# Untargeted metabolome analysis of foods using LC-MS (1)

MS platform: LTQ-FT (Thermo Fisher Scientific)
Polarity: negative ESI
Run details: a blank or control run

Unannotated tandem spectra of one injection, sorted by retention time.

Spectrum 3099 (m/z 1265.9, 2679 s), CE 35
1006.1;44%,1106.0;100%,1186.4;14%,1213.8;16%,1247.0;7%,1248.3;32%.

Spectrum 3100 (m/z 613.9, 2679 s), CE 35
305.9;53%,377.0;25%,429.3;27%,500.1;62%,504.3;17%,515.5;23%,521.3;31%,529.4;25%,545.1;23%,564.5;63%,568.0;56%,569.7;80%,570.6;22%,572.2;21%,577.2;68%,592.5;16%,595.8;74%,596.8;100%,599.4;17%,604.5;86%,605.7;23%,613.7;19%.

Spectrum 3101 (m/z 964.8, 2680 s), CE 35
885.4;19%,903.6;28%,919.0;11%,921.3;14%,936.1;100%,941.9;49%,946.7;36%,964.7;31%.

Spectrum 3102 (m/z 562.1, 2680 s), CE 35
362.2;98%,454.0;34%,468.6;46%,499.8;100%,517.1;44%,518.5;34%,543.8;41%,552.9;64%.

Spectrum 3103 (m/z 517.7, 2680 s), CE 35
273.1;7%,285.1;12%,299.3;16%,316.9;10%,397.5;21%,401.3;100%,421.7;5%,455.0;27%,471.1;28%,473.6;26%,475.5;3%,481.1;5%,482.1;14%,499.3;43%,500.3;31%.

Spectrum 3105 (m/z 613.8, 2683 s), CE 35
177.4;4%,286.8;15%,329.3;7%,331.2;6%,498.3;29%,541.7;7%,567.7;100%,573.3;21%,575.4;25%,585.1;22%,586.0;8%,592.4;20%,594.6;38%,595.8;56%,596.9;14%,598.9;6%,605.6;11%,613.8;13%.

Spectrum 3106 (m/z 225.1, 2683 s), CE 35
207.0;100%,209.1;5%.

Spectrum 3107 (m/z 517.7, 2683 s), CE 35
371.7;13%,393.4;14%,406.7;16%,417.3;36%,423.4;4%,441.2;5%,448.9;8%,459.5;9%,471.1;32%,472.7;33%,474.5;12%,482.3;6%,486.1;5%,490.5;19%,499.3;100%,500.8;59%,508.6;32%.

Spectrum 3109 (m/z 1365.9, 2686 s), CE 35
1366.2;100%.

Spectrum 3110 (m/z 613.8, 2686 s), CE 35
410.4;13%,445.2;10%,458.2;54%,460.1;13%,462.2;26%,507.9;11%,512.1;13%,515.0;16%,522.9;21%,534.0;46%,540.0;52%,541.2;35%,559.4;6%,568.0;17%,570.9;27%,577.8;16%,594.2;100%,597.3;23%,605.0;16%,613.5;36%.

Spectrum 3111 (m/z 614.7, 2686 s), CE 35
331.1;14%,425.4;13%,442.2;4%,488.8;29%,503.0;6%,523.2;23%,550.7;54%,569.2;11%,569.9;31%,571.0;15%,585.9;9%,591.5;24%,596.8;100%.

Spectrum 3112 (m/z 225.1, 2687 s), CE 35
207.1;100%,209.0;5%.
